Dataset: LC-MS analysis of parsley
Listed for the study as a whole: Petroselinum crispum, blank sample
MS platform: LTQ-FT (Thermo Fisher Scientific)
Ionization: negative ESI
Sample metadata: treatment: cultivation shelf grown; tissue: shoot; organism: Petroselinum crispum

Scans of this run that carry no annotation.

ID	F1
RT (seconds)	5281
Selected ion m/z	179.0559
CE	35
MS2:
(84.901 8)
(87.120 11)
(116.902 23)
(128.970 6)
(134.988 18)
(143.024 25)
(149.112 10)
(159.024 8)
(161.056 100)
(163.966 71)
//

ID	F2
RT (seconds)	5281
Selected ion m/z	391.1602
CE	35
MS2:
(299.318 5)
(327.320 14)
(345.181 100)
(371.224 4)
(373.445 26)
(374.378 4)
//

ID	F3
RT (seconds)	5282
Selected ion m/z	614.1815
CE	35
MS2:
(211.888 16)
(255.049 16)
(470.511 19)
(512.141 22)
(519.186 100)
(529.468 35)
(538.628 16)
(567.966 23)
(595.485 36)
(600.049 24)
//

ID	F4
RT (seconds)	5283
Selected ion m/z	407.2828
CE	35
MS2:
(343.383 8)
(389.348 100)
//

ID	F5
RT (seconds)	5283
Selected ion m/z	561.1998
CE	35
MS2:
(279.295 23)
(346.359 22)
(385.192 19)
(415.501 22)
(427.267 31)
(455.157 42)
(515.224 71)
(542.549 100)
(543.388 22)
(544.587 22)
//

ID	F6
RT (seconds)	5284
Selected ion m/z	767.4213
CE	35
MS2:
(277.348 52)
(408.392 35)
(489.384 75)
(507.232 39)
(513.410 35)
(627.633 34)
(679.817 54)
(696.724 43)
(721.302 58)
(749.384 100)
//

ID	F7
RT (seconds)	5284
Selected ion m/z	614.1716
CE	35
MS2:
(286.260 22)
(413.479 24)
(434.743 43)
(478.910 43)
(483.978 59)
(568.460 32)
(569.440 100)
(570.354 76)
(585.591 45)
(595.463 68)
//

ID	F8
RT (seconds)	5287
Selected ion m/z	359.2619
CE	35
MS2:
(341.253 100)
(341.880 3)
(343.372 3)
//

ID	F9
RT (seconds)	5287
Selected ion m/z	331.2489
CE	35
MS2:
(180.848 3)
(246.914 6)
(251.302 5)
(257.070 7)
(261.812 6)
(268.106 34)
(285.127 56)
(287.260 11)
(313.299 100)
(316.326 3)
//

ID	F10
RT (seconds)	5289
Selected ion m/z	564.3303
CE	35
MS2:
(269.098 42)
(270.065 70)
(402.435 6)
(432.324 13)
(474.469 6)
(475.402 7)
(476.241 5)
(504.280 100)
(520.313 7)
(521.931 6)
//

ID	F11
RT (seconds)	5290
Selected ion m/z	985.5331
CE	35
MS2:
(487.821 70)
(703.166 60)
(770.598 51)
(842.651 63)
(863.308 42)
(901.265 54)
(903.119 39)
(909.362 100)
(922.079 42)
(971.255 59)
//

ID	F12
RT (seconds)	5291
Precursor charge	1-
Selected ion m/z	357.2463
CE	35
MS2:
(229.199 4)
(243.098 4)
(271.298 9)
(273.203 5)
(295.342 4)
(297.359 3)
(299.295 7)
(313.254 6)
(339.401 100)
(341.246 13)
//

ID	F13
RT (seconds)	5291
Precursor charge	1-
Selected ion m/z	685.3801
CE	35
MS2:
(449.040 7)
(556.053 8)
(606.891 6)
(624.786 6)
(639.277 100)
(641.390 7)
(653.502 7)
(657.807 8)
(666.832 6)
(667.657 9)
//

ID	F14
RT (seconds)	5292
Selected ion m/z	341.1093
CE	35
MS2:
(113.000 9)
(118.969 9)
(130.994 7)
(178.976 100)
(257.082 13)
(272.336 8)
(283.243 9)
(297.234 17)
(305.248 12)
(323.357 71)
//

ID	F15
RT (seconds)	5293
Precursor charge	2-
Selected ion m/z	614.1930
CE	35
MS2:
(272.281 22)
(311.379 23)
(409.245 19)
(452.368 13)
(473.954 12)
(542.062 22)
(576.458 17)
(595.833 100)
(596.676 12)
(664.807 14)
//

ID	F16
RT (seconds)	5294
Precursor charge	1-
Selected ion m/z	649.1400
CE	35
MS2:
(335.256 5)
(403.411 11)
(562.538 5)
(574.062 6)
(602.192 5)
(603.182 7)
(605.359 100)
(612.650 16)
(621.119 8)
(630.796 17)
//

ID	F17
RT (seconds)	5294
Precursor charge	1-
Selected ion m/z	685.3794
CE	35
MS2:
(277.278 9)
(343.146 7)
(407.245 5)
(458.252 7)
(485.172 9)
(500.860 9)
(639.179 100)
(641.476 5)
(667.575 9)
(668.253 7)
//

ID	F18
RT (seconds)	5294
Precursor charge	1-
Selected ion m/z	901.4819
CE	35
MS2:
(343.146 13)
(457.435 23)
(731.448 19)
(737.569 21)
(790.456 30)
(855.005 50)
(857.662 16)
(865.170 13)
(882.912 30)
(883.917 100)
//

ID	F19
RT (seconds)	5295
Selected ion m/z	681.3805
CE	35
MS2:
(253.220 13)
(277.324 100)
(355.159 7)
(403.294 10)
(421.195 11)
(481.252 6)
(550.964 7)
(597.730 10)
(637.434 10)
(663.659 9)
//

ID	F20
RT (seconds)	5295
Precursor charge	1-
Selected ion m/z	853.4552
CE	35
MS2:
(240.909 44)
(397.400 60)
(471.309 73)
(769.101 58)
(809.925 43)
(818.182 62)
(823.758 67)
(834.552 57)
(835.829 100)
(838.780 59)
//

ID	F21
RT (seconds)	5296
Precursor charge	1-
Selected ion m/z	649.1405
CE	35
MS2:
(269.172 4)
(339.347 4)
(465.454 5)
(477.289 6)
(602.970 10)
(605.309 100)
(606.760 5)
(613.762 5)
(617.834 5)
(630.793 23)
//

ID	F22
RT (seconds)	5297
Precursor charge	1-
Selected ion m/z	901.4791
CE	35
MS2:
(415.291 24)
(527.354 21)
(587.141 27)
(731.416 21)
(776.133 23)
(817.870 33)
(839.597 30)
(855.266 100)
(869.612 25)
(885.326 29)
//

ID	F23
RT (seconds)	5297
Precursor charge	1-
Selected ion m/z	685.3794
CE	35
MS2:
(431.060 12)
(445.422 8)
(450.335 5)
(570.364 7)
(623.480 6)
(625.429 7)
(640.158 100)
(642.543 7)
(668.346 14)
(669.412 8)
//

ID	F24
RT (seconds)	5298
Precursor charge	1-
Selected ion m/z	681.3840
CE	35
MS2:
(253.226 14)
(277.298 100)
(393.334 14)
(397.358 16)
(403.367 31)
(421.356 32)
(464.338 13)
(637.160 16)
(645.448 11)
(663.386 26)
//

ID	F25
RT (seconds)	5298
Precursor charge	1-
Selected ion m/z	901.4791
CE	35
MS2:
(586.219 19)
(608.338 16)
(651.194 55)
(772.237 17)
(794.601 22)
(824.506 67)
(839.593 44)
(852.833 100)
(856.284 43)
(871.534 15)
//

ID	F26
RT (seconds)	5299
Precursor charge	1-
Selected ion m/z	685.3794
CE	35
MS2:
(250.179 12)
(277.216 5)
(407.185 16)
(485.139 10)
(485.833 8)
(596.031 8)
(639.248 22)
(640.218 100)
(641.873 9)
(668.381 5)
//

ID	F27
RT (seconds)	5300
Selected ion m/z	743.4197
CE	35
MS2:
(294.250 4)
(312.224 7)
(456.894 4)
(462.310 4)
(483.414 4)
(506.712 4)
(507.484 100)
(545.315 5)
(679.638 6)
(725.740 4)
//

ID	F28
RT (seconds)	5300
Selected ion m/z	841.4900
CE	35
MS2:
(711.487 51)
(743.310 41)
(769.305 66)
(771.615 66)
(777.077 50)
(780.908 75)
(797.642 47)
(803.457 61)
(820.699 89)
(823.741 100)
//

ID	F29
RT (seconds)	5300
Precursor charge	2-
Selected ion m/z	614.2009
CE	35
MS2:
(254.107 23)
(326.705 33)
(423.877 22)
(434.572 31)
(541.694 37)
(551.256 45)
(559.906 29)
(568.532 61)
(570.409 100)
(577.464 32)
//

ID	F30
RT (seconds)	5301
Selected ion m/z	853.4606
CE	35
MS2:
(537.171 44)
(593.287 42)
(679.563 37)
(712.847 73)
(719.724 37)
(806.838 100)
(807.471 38)
(809.710 45)
(831.644 50)
(834.499 97)
//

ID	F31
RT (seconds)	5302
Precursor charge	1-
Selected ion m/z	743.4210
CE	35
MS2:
(412.425 4)
(426.306 3)
(477.536 4)
(483.705 3)
(507.390 100)
(697.276 4)
(699.564 3)
(706.908 3)
(724.120 3)
(725.619 4)
//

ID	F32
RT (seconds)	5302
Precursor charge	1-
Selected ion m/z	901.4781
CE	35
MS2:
(441.242 19)
(624.183 16)
(764.953 16)
(797.953 18)
(818.172 13)
(856.264 100)
(860.671 19)
(866.574 38)
(880.901 40)
(884.585 53)
//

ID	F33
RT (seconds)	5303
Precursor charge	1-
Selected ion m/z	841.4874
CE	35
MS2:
(555.096 26)
(556.269 30)
(742.023 87)
(752.149 97)
(757.275 100)
(777.332 47)
(797.538 91)
(798.456 29)
(805.662 79)
(823.043 28)
//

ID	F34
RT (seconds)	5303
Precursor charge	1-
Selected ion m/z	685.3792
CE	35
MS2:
(249.314 13)
(408.207 8)
(409.149 6)
(557.570 11)
(624.505 11)
(640.062 11)
(641.292 100)
(665.053 18)
(669.267 22)
(670.018 8)
//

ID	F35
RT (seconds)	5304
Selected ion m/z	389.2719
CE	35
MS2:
(343.204 7)
(345.124 4)
(353.347 3)
(371.300 100)
(372.287 13)
(373.412 17)
//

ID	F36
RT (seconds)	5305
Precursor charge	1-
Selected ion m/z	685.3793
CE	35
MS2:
(250.252 6)
(255.244 6)
(469.290 15)
(548.885 7)
(602.977 8)
(609.557 6)
(641.269 100)
(664.500 6)
(669.524 6)
(671.402 5)
//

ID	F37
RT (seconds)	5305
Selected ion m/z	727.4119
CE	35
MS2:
(593.781 9)
(641.417 15)
(643.858 9)
(663.135 32)
(665.420 17)
(667.640 10)
(680.633 23)
(681.374 100)
(709.362 18)
(712.963 10)
//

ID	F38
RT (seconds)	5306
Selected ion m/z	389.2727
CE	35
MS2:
(343.340 7)
(355.288 3)
(371.311 100)
(372.446 17)
(373.455 11)
//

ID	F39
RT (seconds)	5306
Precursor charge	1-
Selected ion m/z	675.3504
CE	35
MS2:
(511.613 76)
(517.282 47)
(597.449 27)
(615.321 41)
(617.923 51)
(629.187 100)
(629.932 33)
(631.181 24)
(632.361 55)
(640.405 24)
//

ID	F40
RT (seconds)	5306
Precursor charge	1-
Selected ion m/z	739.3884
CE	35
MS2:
(340.371 12)
(387.724 12)
(443.018 12)
(476.497 32)
(486.082 11)
(551.381 10)
(555.460 32)
(647.344 19)
(693.360 100)
(695.410 29)
//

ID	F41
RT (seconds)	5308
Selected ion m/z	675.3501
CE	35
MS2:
(295.272 28)
(585.820 28)
(590.442 26)
(591.512 86)
(601.514 27)
(628.700 73)
(631.184 100)
(631.787 34)
(639.150 51)
(657.130 38)
//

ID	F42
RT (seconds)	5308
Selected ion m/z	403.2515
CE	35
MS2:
(150.827 9)
(153.000 11)
(305.178 10)
(339.254 100)
(354.346 8)
(357.240 58)
(367.007 13)
(384.709 21)
(385.449 74)
(387.417 48)
//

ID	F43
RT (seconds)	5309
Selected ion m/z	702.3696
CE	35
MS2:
(447.291 25)
(477.235 25)
(506.492 18)
(529.640 15)
(556.167 16)
(556.801 22)
(612.127 32)
(656.139 15)
(684.744 100)
(687.067 23)
//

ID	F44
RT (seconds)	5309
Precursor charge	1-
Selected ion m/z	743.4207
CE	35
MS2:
(412.362 10)
(507.352 100)
(508.497 97)
(546.412 8)
(629.208 12)
(660.961 10)
(669.497 10)
(670.167 8)
(698.583 12)
(726.831 8)
//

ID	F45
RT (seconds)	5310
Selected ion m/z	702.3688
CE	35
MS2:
(309.344 28)
(447.526 34)
(449.449 34)
(616.449 46)
(625.694 28)
(655.639 29)
(683.748 98)
(684.514 78)
(685.636 100)
(687.479 32)
//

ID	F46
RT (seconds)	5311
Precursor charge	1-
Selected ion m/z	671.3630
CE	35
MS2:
(277.339 100)
(349.237 29)
(437.399 18)
(455.182 28)
(475.159 23)
(498.448 18)
(595.786 16)
(611.408 20)
(624.854 23)
(653.267 94)
//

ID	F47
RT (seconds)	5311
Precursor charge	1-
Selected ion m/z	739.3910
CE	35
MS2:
(279.200 100)
(280.292 63)
(347.869 10)
(383.336 13)
(391.104 8)
(471.224 9)
(587.714 12)
(693.475 57)
(721.584 16)
(722.863 9)
//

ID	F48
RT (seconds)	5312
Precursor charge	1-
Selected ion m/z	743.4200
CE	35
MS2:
(256.302 8)
(311.189 5)
(483.403 9)
(492.366 7)
(507.288 66)
(508.327 100)
(657.878 7)
(721.797 8)
(725.624 8)
(726.690 6)
//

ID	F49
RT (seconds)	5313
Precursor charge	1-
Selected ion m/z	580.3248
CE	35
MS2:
(347.331 7)
(365.344 9)
(562.361 100)
//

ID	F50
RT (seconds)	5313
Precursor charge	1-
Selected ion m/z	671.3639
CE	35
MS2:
(277.346 100)
(349.129 6)
(501.473 8)
(587.139 10)
(588.893 6)
(611.435 17)
(621.342 7)
(627.462 19)
(635.546 15)
(653.112 31)
//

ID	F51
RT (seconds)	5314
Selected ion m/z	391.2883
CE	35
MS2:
(276.184 22)
(327.399 11)
(337.221 2)
(345.249 100)
(373.217 30)
(374.105 4)
//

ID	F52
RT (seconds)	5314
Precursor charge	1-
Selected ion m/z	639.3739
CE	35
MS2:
(345.128 18)
(389.252 17)
(485.282 46)
(531.057 100)
(555.081 29)
(593.148 41)
(603.285 26)
(609.637 16)
(620.891 31)
(621.561 88)
//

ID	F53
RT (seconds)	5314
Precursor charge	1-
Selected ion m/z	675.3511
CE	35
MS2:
(385.340 64)
(404.448 79)
(513.258 29)
(530.259 27)
(584.763 53)
(592.343 28)
(613.274 30)
(630.100 100)
(657.523 61)
(658.779 28)
//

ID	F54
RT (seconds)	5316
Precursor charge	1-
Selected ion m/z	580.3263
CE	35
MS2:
(365.303 10)
(562.338 100)
//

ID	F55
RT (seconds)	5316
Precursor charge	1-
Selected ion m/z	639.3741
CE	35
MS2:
(249.268 100)
(389.265 25)
(495.946 31)
(531.200 40)
(555.894 24)
(593.240 22)
(595.544 20)
(603.147 28)
(607.549 24)
(621.583 40)
//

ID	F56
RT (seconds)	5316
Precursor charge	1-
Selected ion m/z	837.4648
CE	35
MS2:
(357.023 62)
(379.355 55)
(416.264 91)
(476.196 100)
(651.055 87)
(665.314 89)
(691.260 62)
(781.579 61)
(808.831 71)
(818.675 47)
//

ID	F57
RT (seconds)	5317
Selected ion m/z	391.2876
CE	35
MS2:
(276.273 62)
(337.138 3)
(345.310 100)
(373.323 30)
//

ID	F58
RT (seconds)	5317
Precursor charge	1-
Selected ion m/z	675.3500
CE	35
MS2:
(302.975 36)
(343.205 25)
(424.860 19)
(432.272 13)
(619.684 100)
(629.854 15)
(630.476 65)
(632.578 14)
(658.559 41)
(662.498 20)
//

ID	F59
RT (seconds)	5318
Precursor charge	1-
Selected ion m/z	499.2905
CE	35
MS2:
(327.200 23)
(351.193 36)
(440.237 44)
(445.105 23)
(447.465 34)
(449.296 25)
(457.263 29)
(463.140 32)
(481.258 100)
(481.907 55)
//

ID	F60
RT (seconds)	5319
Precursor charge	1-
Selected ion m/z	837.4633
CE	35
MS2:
(460.209 40)
(571.705 38)
(649.438 61)
(711.548 40)
(749.495 41)
(775.761 43)
(790.699 100)
(791.534 55)
(805.728 69)
(821.837 43)
//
